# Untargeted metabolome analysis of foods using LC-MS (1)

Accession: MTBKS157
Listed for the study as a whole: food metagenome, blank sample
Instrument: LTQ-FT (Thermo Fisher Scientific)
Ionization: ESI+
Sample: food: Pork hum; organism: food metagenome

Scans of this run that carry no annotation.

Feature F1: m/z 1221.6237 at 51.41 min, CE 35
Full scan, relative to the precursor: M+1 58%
# m/z,Abund
338.0395,64
365.3688,52
415.8792,22
518.3757,30
726.9462,48
767.0361,31
778.7931,19
879.3687,17
970.1077,100
1129.0568,38
1137.9623,21
1167.9321,10
1175.2715,25
1176.1216,48

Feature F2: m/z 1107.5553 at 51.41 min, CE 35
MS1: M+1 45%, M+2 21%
# m/z,Abund
402.3871,25
483.4888,13
532.4484,21
572.1115,23
674.3915,14
698.0901,16
756.5969,20
865.8038,13
883.9098,17
932.5063,14
937.4883,32
952.5647,55
970.1770,15
993.7992,62
1019.0012,50
1036.7579,15
1042.8750,80
1088.0981,100
1089.5199,76
1090.4642,26
1093.8442,28
1100.7638,17

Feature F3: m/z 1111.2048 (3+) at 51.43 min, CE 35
# m/z,Abund
598.6290,12
1081.5504,16
1430.3029,15
1901.7721,18
1938.9120,61
1940.6541,15
1954.5554,15
1957.7385,15
1961.2565,100
1967.1967,38
1969.2112,47
1973.6525,19
1976.3519,14
1977.7340,13
1983.6693,17
1986.6183,30
1987.7889,26
1993.1584,56
1994.7997,56
1995.4740,86
1997.1727,17
1999.2030,13

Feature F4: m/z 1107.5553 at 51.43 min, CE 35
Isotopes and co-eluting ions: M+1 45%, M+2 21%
# m/z,Abund
526.1201,20
543.1947,14
602.8875,6
629.5611,20
644.3690,21
673.1570,12
678.5933,16
680.0642,7
712.5309,14
728.0619,25
799.2514,17
911.4855,7
954.7780,8
1037.5510,13
1040.5736,3
1073.8522,10
1081.8203,18
1086.8088,99
1090.7854,100
1092.2914,50

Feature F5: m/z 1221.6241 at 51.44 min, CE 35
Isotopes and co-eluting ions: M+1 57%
# m/z,Abund
488.1963,17
696.7318,28
727.6875,22
778.0944,15
779.2804,7
866.2330,11
878.5154,28
890.2982,6
917.9240,30
972.5588,8
977.9694,38
1013.5309,37
1075.3613,7
1090.0681,100
1091.0641,55
1095.1575,35
1107.4335,23
1119.7339,14
1129.6167,33
1151.7197,43
1156.4713,13
1178.9158,16

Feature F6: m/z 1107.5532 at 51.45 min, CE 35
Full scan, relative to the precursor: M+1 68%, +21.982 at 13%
# m/z,Abund
306.9485,9
357.3071,8
590.7058,8
596.1714,16
603.6872,10
683.3346,8
805.3315,11
853.4349,13
861.5154,12
862.9152,13
863.6461,33
905.7781,100
952.3761,21
971.4037,30
976.3042,20
979.2134,18
1001.7841,15
1008.0571,27
1025.0339,10
1034.2493,19
1079.6322,22
1089.6365,34

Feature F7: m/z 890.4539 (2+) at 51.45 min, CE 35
# m/z,Abund
461.2213,10
492.4487,11
580.3743,13
675.1905,51
692.9706,20
775.6541,10
794.3478,80
815.9445,24
825.0062,26
832.6430,10
833.3463,55
881.5458,23
929.6557,65
930.5961,17
986.6364,100
987.7078,13
1087.6199,56
1200.8577,10
1283.8822,11
1288.3215,15
1301.8662,19
1492.7037,38

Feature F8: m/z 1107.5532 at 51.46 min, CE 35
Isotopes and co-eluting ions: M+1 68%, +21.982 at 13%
# m/z,Abund
381.3005,4
412.4658,8
492.9780,4
594.9803,25
640.4667,22
658.0725,21
688.5782,15
827.3979,24
835.6050,13
929.6406,22
943.8860,37
961.7865,43
971.1755,18
976.0894,39
977.4094,8
1003.6389,6
1019.5654,30
1042.7001,17
1063.1772,89
1085.7507,100
1090.6626,55
1093.6139,11

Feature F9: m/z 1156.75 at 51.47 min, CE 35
# m/z,Abund
349.4044,100
524.4165,38
527.7242,19
600.7142,17
678.9574,29
875.9590,53
981.1748,54
987.3342,13
1023.9260,7
1035.9259,8
1087.4099,14
1115.5598,41
1118.8438,60
1139.0862,69

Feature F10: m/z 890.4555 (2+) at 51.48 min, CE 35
# m/z,Abund
479.0510,10
675.0652,63
676.3894,16
693.0810,30
704.4027,9
717.2237,12
794.4349,43
824.8358,11
833.3007,98
881.5516,15
929.5317,55
986.4776,100
987.7105,31
996.4825,9
1078.8721,10
1087.6191,22
1088.5541,29
1201.9034,9
1283.8503,10
1288.4806,13
1301.9200,21
1739.6461,16

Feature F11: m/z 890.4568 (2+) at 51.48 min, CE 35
# m/z,Abund
288.3862,14
379.3198,14
492.5553,29
562.3369,26
580.4647,13
675.4854,31
693.2162,23
775.4819,11
776.3781,12
778.7349,16
794.3038,53
816.9540,16
825.0003,28
833.3281,70
881.8732,11
929.5862,85
986.6913,100
1025.4886,15
1087.7869,64
1288.3676,17
1492.3702,14
1643.6019,15

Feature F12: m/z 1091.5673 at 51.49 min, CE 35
# m/z,Abund
330.0840,28
461.4158,18
554.1119,41
706.5067,35
726.6327,23
735.5172,11
785.0323,33
825.1012,24
840.9464,28
846.7954,7
847.5706,17
898.6172,5
912.5588,17
917.3228,21
946.2625,57
982.6191,100
1034.5222,33
1044.8618,11
1046.0748,70
1073.8022,6
1076.4709,24

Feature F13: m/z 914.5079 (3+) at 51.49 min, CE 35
# m/z,Abund
1812.1940,5
1834.3788,4
1881.8297,18
1887.5637,18
1902.4260,9
1928.4132,5
1946.6459,14
1947.6725,3
1953.1144,18
1960.5919,4
1971.2950,6
1975.9340,6
1977.5995,10
1980.1774,16
1982.3435,44
1988.4789,15
1989.1322,13
1992.6746,100
1995.8920,51
1999.7592,8

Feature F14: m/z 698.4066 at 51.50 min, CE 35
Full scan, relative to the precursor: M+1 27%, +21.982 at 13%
# m/z,Abund
246.1006,6
343.3321,100
374.2037,8
456.1945,8
567.7305,3
569.2731,30
656.4881,4
659.2068,16
670.0296,8
674.9407,10
680.5058,29
681.4079,23
685.9634,4

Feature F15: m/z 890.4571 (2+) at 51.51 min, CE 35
# m/z,Abund
479.3040,13
492.4294,23
675.2944,51
693.1157,16
775.5244,23
794.3871,100
824.8441,53
833.3550,59
872.3536,13
881.6684,16
912.0515,18
929.7194,92
986.6081,86
987.3696,16
1087.3289,22
1087.9448,41
1200.7776,14
1270.8030,17
1283.7683,23
1288.4409,23
1301.7834,26
1492.5403,37

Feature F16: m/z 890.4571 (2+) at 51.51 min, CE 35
# m/z,Abund
461.0983,18
492.3391,17
562.2769,20
675.3625,42
693.3596,28
775.7010,19
794.3113,94
795.3646,12
825.2436,18
833.2172,64
851.1320,14
872.7286,17
929.5556,100
930.5228,12
986.6813,100
987.5952,47
1087.6716,44
1200.6995,11
1288.5576,17
1301.7242,14
1492.3232,27
1493.4836,24

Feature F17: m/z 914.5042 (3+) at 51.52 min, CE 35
# m/z,Abund
653.2850,13
842.8572,14
864.9650,20
900.6793,9
1032.5398,12
1044.9852,18
1057.4728,21
1134.3038,12
1826.2474,10
1867.6735,100
1903.1687,15
1907.1217,14
1937.8141,21
1952.7855,9
1965.0367,9
1967.3961,44
1971.0150,16
1972.1735,21
1978.4303,18
1987.3264,20
1994.4462,71
1999.7701,40

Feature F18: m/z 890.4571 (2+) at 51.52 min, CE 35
# m/z,Abund
492.3669,23
675.2072,48
676.1929,44
776.5928,19
794.2882,100
795.3078,58
816.5605,21
825.5237,47
833.2176,65
834.3324,52
873.1049,27
929.6011,64
930.6086,77
931.5062,20
986.7446,66
987.7112,94
988.7502,19
1087.6782,23
1088.5687,42
1201.7400,25
1288.9333,17
1493.7357,40

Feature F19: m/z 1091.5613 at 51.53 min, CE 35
# m/z,Abund
576.8209,45
588.1336,20
678.7794,34
738.2375,41
748.5219,48
806.3042,44
865.8054,48
875.1840,38
879.6759,100
929.5626,38
940.9375,32
941.8569,50
961.7208,22
972.8455,34
994.8962,72
998.7051,67
1003.5217,48
1029.5725,47
1048.5193,33
1063.9072,31
1066.8685,29
1076.3751,85

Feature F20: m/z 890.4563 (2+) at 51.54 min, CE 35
# m/z,Abund
492.3007,12
580.1990,10
675.3412,59
693.0590,22
775.5677,10
794.3823,61
816.0971,28
824.9363,25
833.1766,71
851.1612,16
855.5519,17
872.4626,22
929.6785,95
963.2691,12
986.6055,100
987.4295,13
1069.5876,11
1087.5348,44
1200.8607,9
1283.7554,16
1301.6130,25
1492.5690,28

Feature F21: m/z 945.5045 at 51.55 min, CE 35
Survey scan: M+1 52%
# m/z,Abund
342.2554,5
421.4418,52
423.3257,30
439.4232,16
487.2684,8
517.3580,13
571.1736,6
579.4486,47
597.2383,53
615.3392,44
729.4573,23
800.2454,29
833.1777,16
871.0536,11
919.7959,52
925.7115,100
927.3667,19

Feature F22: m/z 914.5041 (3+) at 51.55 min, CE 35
# m/z,Abund
653.4323,26
842.8453,10
843.5513,10
864.7723,14
970.6585,12
1032.6730,14
1045.1976,20
1057.6282,29
1134.3511,12
1857.6176,50
1870.6827,68
1914.2562,15
1949.3616,60
1951.0829,23
1961.4467,10
1962.4329,100
1963.7034,11
1966.1754,33
1969.1635,9
1972.0085,19
1984.8503,37
1999.7454,9

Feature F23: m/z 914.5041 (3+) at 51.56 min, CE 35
# m/z,Abund
889.1272,6
1886.5079,8
1900.5876,24
1909.1781,64
1917.5070,8
1923.1223,100
1942.3197,7
1943.0319,36
1946.5603,10
1952.4513,65
1953.0823,6
1958.4113,6
1962.1287,13
1963.6898,18
1970.7740,27
1971.6239,52
1977.8254,7
1983.6917,12
1985.4362,6
1987.1324,9
1988.0554,33
1989.4530,7

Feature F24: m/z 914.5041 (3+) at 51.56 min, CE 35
# m/z,Abund
653.3743,7
864.8659,13
1044.9714,13
1057.4373,7
1860.2844,13
1868.8495,10
1918.6710,100
1921.2919,7
1928.1414,19
1935.7198,8
1938.3134,7
1947.0750,17
1962.7869,40
1970.3019,22
1974.5907,20
1975.6984,33
1981.7130,34
1984.7159,12
1986.0250,30
1989.5602,11
1996.4871,6
1999.1163,33

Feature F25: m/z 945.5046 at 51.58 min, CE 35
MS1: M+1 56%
# m/z,Abund
421.1956,35
439.2134,85
553.4915,63
589.3224,42
597.1740,55
615.3181,41
729.1245,47
739.1679,46
761.7558,44
769.5698,38
798.3154,41
813.3017,76
823.3214,100
828.5751,97
860.6120,43
882.5806,41
886.8358,70
888.8893,70
900.5359,75
916.4096,38
918.5607,44
927.6615,96

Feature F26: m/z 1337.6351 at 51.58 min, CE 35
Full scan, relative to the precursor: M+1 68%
# m/z,Abund
880.5991,49
890.9192,12
908.9001,17
954.1694,16
1039.4736,100
1078.1631,23
1120.8218,18
1160.4546,24
1163.3651,14
1175.1121,19
1205.6709,31
1238.0657,26
1239.4535,22
1257.2539,12
1291.6520,30
1293.3986,42
1295.2959,26
1296.8053,19
1297.8342,18
1311.8845,27
1316.1053,54
1320.3903,71

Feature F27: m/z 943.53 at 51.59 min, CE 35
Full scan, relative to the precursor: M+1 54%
# m/z,Abund
408.4967,33
677.9823,14
686.4146,31
775.2797,14
792.0076,23
793.3146,14
799.3183,17
812.3392,25
820.3828,23
830.6276,58
837.0987,50
849.5143,15
862.2221,17
867.6404,44
869.4301,42
888.9032,45
908.4496,20
911.6088,35
913.0183,15
920.0728,44
924.5277,100
926.0455,30

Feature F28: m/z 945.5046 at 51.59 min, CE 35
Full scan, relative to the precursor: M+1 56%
# m/z,Abund
293.0499,21
329.2341,20
440.3961,30
555.5903,15
556.5218,16
598.5870,37
616.4394,28
687.1448,22
740.1769,33
768.8156,21
796.4676,19
807.2220,33
830.7525,32
850.7976,16
852.5862,21
879.2940,81
884.1760,28
906.3052,75
920.9404,100
924.1284,21
926.8611,29
931.4388,22

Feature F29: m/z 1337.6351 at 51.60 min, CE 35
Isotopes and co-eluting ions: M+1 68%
# m/z,Abund
508.4634,10
750.3185,12
781.7228,14
881.4786,41
987.5347,14
1008.2070,11
1023.6857,21
1039.6879,21
1040.7625,60
1094.9575,100
1102.2050,13
1139.7451,37
1166.7612,17
1185.5620,16
1206.5210,56
1207.4867,25
1246.8256,84
1255.0579,9
1280.4359,39
1289.0607,32
1314.9261,9
1319.8380,15

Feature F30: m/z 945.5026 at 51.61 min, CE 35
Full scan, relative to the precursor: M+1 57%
# m/z,Abund
419.1899,24
421.2570,25
439.0997,100
457.2462,65
569.1537,32
571.2145,28
579.3191,42
597.2971,70
615.3948,55
685.4717,33
729.4643,24
741.2809,29
747.4366,32
759.2147,24
765.3433,34
813.1175,37
830.5816,23
841.5723,24
893.7095,51
898.3105,23
927.4409,48
932.2488,41

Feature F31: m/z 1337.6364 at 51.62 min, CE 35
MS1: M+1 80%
# m/z,Abund
583.2885,33
698.1578,20
880.5883,51
881.6718,50
1007.3994,18
1033.3313,11
1039.6238,100
1040.6094,18
1043.2253,23
1148.6345,12
1205.7183,88
1220.7953,19
1222.9312,17
1263.5227,18
1266.9932,14
1290.7448,21
1292.0535,11
1295.7649,15
1299.2451,60
1301.2202,75
1315.8710,32
1321.8284,20

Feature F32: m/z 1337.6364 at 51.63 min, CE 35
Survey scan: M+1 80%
# m/z,Abund
427.3252,34
521.3649,6
578.5870,5
660.1735,14
861.0894,9
994.4656,100
1040.6288,21
1042.6233,28
1139.5757,58
1251.8635,31
1319.6925,32

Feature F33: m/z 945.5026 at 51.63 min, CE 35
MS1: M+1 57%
# m/z,Abund
381.2107,32
440.6788,47
553.4044,35
554.5263,80
572.2293,28
575.1888,74
597.6507,31
615.3429,51
616.4327,49
748.4830,40
758.5740,24
765.3659,38
775.6072,89
792.7910,32
852.1915,35
871.7968,67
892.3752,100
895.1697,44
919.5106,50
924.7321,91
927.7842,59
928.4293,35

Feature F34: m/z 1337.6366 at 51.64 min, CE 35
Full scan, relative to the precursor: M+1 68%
# m/z,Abund
472.5762,6
526.4387,4
682.5165,9
752.5286,12
756.8655,8
781.2941,12
810.5351,7
839.2327,11
852.7860,33
880.6523,47
920.3876,4
1021.2745,10
1039.6698,100
1065.8796,18
1079.2792,11
1138.8240,10
1177.3090,14
1182.9186,11
1205.6206,38
1243.9534,11
1293.3025,36
1319.8201,7

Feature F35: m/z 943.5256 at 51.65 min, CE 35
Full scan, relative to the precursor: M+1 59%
# m/z,Abund
350.3032,19
602.1236,18
631.0035,25
643.5887,23
651.2595,32
720.4450,18
758.5165,63
794.5533,20
796.5617,28
820.6520,44
830.5403,75
894.3853,68
900.2589,17
904.6436,21
912.6221,92
918.9394,100
919.7209,32
920.6460,48
923.5304,55
924.8623,68
926.2450,95
929.6459,30

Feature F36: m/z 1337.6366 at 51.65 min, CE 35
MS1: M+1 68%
# m/z,Abund
498.2910,5
585.5391,7
683.4650,10
782.6262,16
784.2949,70
827.3153,29
845.5507,5
879.7266,20
881.2418,48
881.9183,15
1039.7268,36
1040.7712,100
1084.4624,20
1096.5660,39
1124.7413,5
1135.6670,31
1136.7439,22
1182.3794,10
1206.3246,13
1236.5087,69
1249.5254,9
1319.8452,12

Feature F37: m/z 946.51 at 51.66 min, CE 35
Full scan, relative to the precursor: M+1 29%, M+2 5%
# m/z,Abund
400.3799,22
440.2691,57
457.3807,19
461.9684,29
540.4631,16
562.5696,13
597.6386,34
598.3933,23
615.1796,36
616.1307,47
730.2869,21
775.5843,49
793.1671,16
806.9660,15
812.6064,17
813.5852,19
819.1363,17
832.3820,20
833.5209,56
892.1475,100
899.4046,24
921.4824,39

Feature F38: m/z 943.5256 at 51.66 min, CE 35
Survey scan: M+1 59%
# m/z,Abund
446.3188,23
459.4772,22
504.3331,23
600.3787,21
609.9371,51
630.8171,39
678.7997,69
762.2773,17
785.7644,47
794.5107,58
795.2294,30
830.4764,27
831.2075,26
857.6703,18
861.7429,18
874.2435,22
886.1388,92
913.1353,56
918.4756,19
927.7017,100
928.5521,60
929.5494,39

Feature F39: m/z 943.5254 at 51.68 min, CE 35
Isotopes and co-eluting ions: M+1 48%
# m/z,Abund
371.8342,49
475.3582,17
488.3619,36
514.4158,34
618.2921,24
758.5940,15
760.6105,20
780.3689,38
798.0338,40
821.6622,35
830.3611,47
831.5313,28
838.5688,66
854.4443,40
888.8606,50
900.3535,36
902.4625,22
906.3399,21
917.7160,100
925.9919,17
927.6166,21
929.6583,49

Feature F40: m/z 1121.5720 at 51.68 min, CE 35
# m/z,Abund
660.9354,7
662.7560,23
742.7780,47
778.3677,49
813.0977,97
858.7203,25
862.9537,49
877.9930,27
890.4301,18
895.0795,35
928.2283,29
952.0825,60
959.6001,48
1027.9841,16
1034.5530,31
1072.2083,100
1104.2703,5

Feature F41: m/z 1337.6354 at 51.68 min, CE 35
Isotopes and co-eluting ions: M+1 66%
# m/z,Abund
381.0169,7
421.2858,17
436.1235,20
888.5625,18
1007.9803,11
1010.8291,42
1030.4351,66
1041.5598,13
1108.5533,21
1249.7439,15
1287.6935,41
1303.6406,100
1323.4774,7

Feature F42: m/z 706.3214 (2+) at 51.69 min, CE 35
# m/z,Abund
238.7588,100
543.7039,29
641.1213,29
949.2884,47
1046.2449,58

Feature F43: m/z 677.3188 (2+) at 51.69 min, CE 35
# m/z,Abund
497.4746,61
515.4172,40
562.5391,38
582.6696,27
583.4540,100
622.4611,25
624.8357,26
630.1102,41
631.3580,23
641.5776,35
648.3412,67
653.3214,65
659.5955,72
667.7577,71
779.8099,52
846.9196,55
855.1320,17
857.2695,25
897.5254,31
1016.3906,16
1229.8622,49
1309.4186,55

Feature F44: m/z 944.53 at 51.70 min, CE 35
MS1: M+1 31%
# m/z,Abund
314.0574,9
436.0729,19
440.2353,4
541.7180,39
718.2693,13
727.6763,27
781.0453,40
812.8075,49
813.5361,58
823.6075,8
830.7038,16
831.6898,45
835.1502,23
869.1725,85
897.3569,4
927.5788,100

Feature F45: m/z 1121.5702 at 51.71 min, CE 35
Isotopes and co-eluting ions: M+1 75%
# m/z,Abund
301.8944,5
412.2155,9
505.4088,4
511.8756,5
599.2916,5
614.5412,4
772.4039,12
778.0861,31
790.1852,5
877.9220,12
890.2533,19
956.4983,12
970.3511,6
990.0266,100
993.3901,7
998.6449,7
1003.1057,17
1003.7725,4
1053.2559,8
1092.5587,49
1098.5070,18
1099.2637,14

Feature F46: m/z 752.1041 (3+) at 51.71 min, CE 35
# m/z,Abund
675.2984,8
713.0956,100
714.0976,6
907.4896,19
908.2583,5
1012.5671,44
1013.2673,20
1069.2893,31
1819.7758,6
1854.2888,6
1861.4939,5
1917.7771,12
1931.5819,45
1935.2164,13
1977.9591,15
1982.8107,6
1983.8201,5
1986.2645,25
1987.1647,15
1988.6208,27
1992.7159,36
1997.2762,14

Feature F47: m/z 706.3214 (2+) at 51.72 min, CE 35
# m/z,Abund
368.4019,47
540.3303,43
560.2966,40
598.8901,43
614.1405,41
617.7978,53
624.9707,42
633.5322,27
637.9080,44
641.8320,46
648.8780,46
651.1287,100
673.8336,43
688.3334,47
794.9210,58
838.1255,50
852.2953,22
907.6165,55
1036.0618,36
1058.9885,98
1117.7688,31
1262.7202,25

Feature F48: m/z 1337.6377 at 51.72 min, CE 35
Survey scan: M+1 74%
# m/z,Abund
783.4252,6
843.3126,29
880.9829,17
914.7094,8
995.9731,8
1006.6130,7
1095.7924,95
1301.4366,100
1304.5713,24
1322.9392,28

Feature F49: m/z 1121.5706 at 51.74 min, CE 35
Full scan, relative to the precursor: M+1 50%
# m/z,Abund
434.2189,7
443.0673,22
554.0912,24
587.5330,11
673.8356,16
707.5953,17
744.5565,5
777.9512,4
814.7123,32
858.2236,15
906.5779,7
971.7124,4
986.1991,27
990.1796,100
991.7593,13
1060.6283,9
1077.3989,55
1082.4497,13
1103.1978,17
1104.3185,5

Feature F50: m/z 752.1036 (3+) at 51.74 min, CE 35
# m/z,Abund
675.5338,7
703.7310,6
713.1238,100
907.4666,22
1012.5600,77
1013.1647,30
1069.0588,48
1069.7092,15
1876.5281,9
1906.8947,10
1912.5706,8
1930.8220,8
1939.4999,8
1959.0956,9
1969.5525,9
1977.8273,16
1988.5061,33
1990.5696,45
1992.6237,11
1993.4011,14
1994.2440,60
1996.8075,82

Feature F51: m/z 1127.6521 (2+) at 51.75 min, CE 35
# m/z,Abund
898.6464,27
1012.7496,65
1069.2844,100
1094.7899,21
1103.5051,45
1151.8081,65
1264.8699,29
1356.7506,24
1460.9504,46
1462.0485,27
1512.8529,25
1589.8569,23
1813.9764,33
1814.9520,29
1959.1942,32
1966.4332,27
1970.1208,62
1974.1644,28
1979.1033,39
1984.4811,71
1995.7701,66
1998.1801,51

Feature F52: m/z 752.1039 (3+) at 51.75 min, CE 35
# m/z,Abund
675.5618,13
713.2303,100
713.9697,8
714.7596,3
907.7282,23
1012.8214,88
1013.7615,8
1069.3492,47
1070.1790,4
1901.5881,10
1923.8549,3
1925.5061,5
1942.2836,5
1946.9895,5
1953.4078,4
1958.1058,5
1959.4996,11
1969.3899,30
1972.3824,8
1989.4314,6
1990.1693,8
1995.2902,9

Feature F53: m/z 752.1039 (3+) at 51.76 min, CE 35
# m/z,Abund
713.0645,94
907.4434,15
1012.5218,61
1069.2290,40
1778.6144,9
1882.7438,45
1883.8263,25
1918.9520,20
1936.6854,20
1937.7362,35
1942.2599,20
1948.8679,21
1957.6881,37
1980.9374,11
1981.9657,36
1984.6073,10
1985.3694,100
1986.0300,11
1988.0094,95
1989.1864,25
1994.9167,18
1997.6906,41

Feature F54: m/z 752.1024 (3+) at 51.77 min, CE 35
# m/z,Abund
621.3367,4
637.7040,6
675.3333,6
713.2381,90
714.2762,4
729.5192,4
907.6912,18
1012.7188,100
1069.1562,46
1069.9276,11
1841.7966,3
1873.0975,13
1904.6840,6
1917.6056,12
1932.5359,4
1950.1790,7
1982.0631,6
1984.1111,12
1985.6691,20
1987.6420,5
1990.0735,38
1996.7391,3

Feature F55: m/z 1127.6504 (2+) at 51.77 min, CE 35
# m/z,Abund
898.6112,30
990.4235,18
1012.7722,100
1069.1094,53
1069.7640,35
1094.8490,17
1103.5691,30
1151.8020,56
1152.7902,21
1264.9011,17
1460.8585,49
1462.0315,23
1512.8850,18
1813.9465,17
1912.9396,15
1934.2738,18
1935.2146,14
1977.6975,14
1979.6117,22
1987.3484,15
1998.6189,21
1999.2572,33

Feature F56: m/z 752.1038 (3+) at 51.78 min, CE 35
# m/z,Abund
637.7827,3
675.5069,5
704.0933,3
713.3162,95
809.7021,4
907.7165,27
1012.8467,100
1069.3196,53
1070.0907,4
1799.9500,4
1865.5999,5
1945.7062,8
1960.0406,3
1975.8243,12
1976.6547,6
1983.2073,6
1984.1146,3
1985.2909,4
1991.2976,7
1995.0172,4

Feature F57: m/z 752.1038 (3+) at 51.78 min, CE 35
# m/z,Abund
712.9814,9
725.6104,4
1012.7231,6
1069.0981,6
1860.1788,7
1883.8127,5
1906.7756,34
1920.9900,27
1929.3826,4
1942.3849,8
1949.9719,10
1959.0240,8
1967.8694,4
1969.4514,11
1975.8474,5
1979.7699,23
1983.5125,19
1984.2966,9
1990.5624,10
1996.8014,100
1999.0505,5
1999.8578,17

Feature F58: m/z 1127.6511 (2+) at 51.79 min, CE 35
# m/z,Abund
794.4556,12
898.6959,22
990.5022,18
1012.8837,80
1069.3568,100
1070.1901,17
1094.6558,20
1103.5647,40
1104.6377,19
1151.7069,53
1152.7295,24
1160.5327,12
1264.8125,19
1265.8899,19
1356.7474,16
1460.8932,52
1461.9445,41
1512.8684,15
1513.8290,14
1813.9534,27
1814.9475,27
1962.2396,12

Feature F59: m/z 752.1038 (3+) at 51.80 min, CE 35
# m/z,Abund
475.1864,10
713.0897,100
1012.6082,76
1069.0470,34
1821.7986,11
1906.4154,17
1913.5178,17
1917.8593,11
1939.6239,11
1945.5623,26
1949.7120,29
1959.5139,14
1964.4491,92
1971.6027,15
1975.5084,64
1977.1127,10
1981.4713,31
1989.7239,16
1991.8031,48
1994.4948,37
1997.9025,11
1999.8966,18

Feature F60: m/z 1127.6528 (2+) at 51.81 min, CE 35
# m/z,Abund
794.3245,11
898.6582,19
941.0326,13
990.5308,14
1012.8126,64
1060.5227,12
1069.3491,79
1094.7178,17
1103.5612,19
1104.6782,12
1151.7786,49
1152.9485,16
1264.8423,16
1356.6978,14
1460.9410,40
1461.9391,22
1512.8295,18
1590.0210,14
1814.1033,15
1815.1481,12
1978.3168,100
1992.8593,20

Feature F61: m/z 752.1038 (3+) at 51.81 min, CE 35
# m/z,Abund
675.4568,11
713.2836,100
907.7908,21
1012.8469,82
1013.7742,8
1069.4166,43
1070.2991,6
1887.6301,5
1920.0138,13
1935.7567,6
1953.2706,8
1959.5267,6
1971.8898,7
1979.3480,27
1987.4481,7
1991.2318,3
1999.9978,10

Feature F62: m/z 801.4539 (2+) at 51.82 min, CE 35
# m/z,Abund
342.2541,15
550.2333,32
583.6417,19
607.2514,9
643.1137,17
686.5727,10
721.8583,16
735.8532,100
767.6835,9
782.5740,12
783.4963,27
784.5972,13
921.5267,12
930.2214,10
959.6907,44
995.7336,13
1025.0543,11
1052.7214,53
1165.7344,10
1260.6779,88
1261.2892,12
1470.7887,12

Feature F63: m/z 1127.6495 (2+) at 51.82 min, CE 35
# m/z,Abund
794.3789,20
898.6564,24
1012.8451,77
1013.5822,21
1069.4117,100
1094.6901,27
1103.5701,37
1104.5714,19
1151.7488,49
1152.7266,32
1264.8141,18
1356.6761,15
1460.8929,38
1462.0330,31
1513.9103,17
1785.9557,22
1813.9591,21
1815.1770,20
1975.3293,16
1988.3153,13
1997.7853,78
1998.8669,17
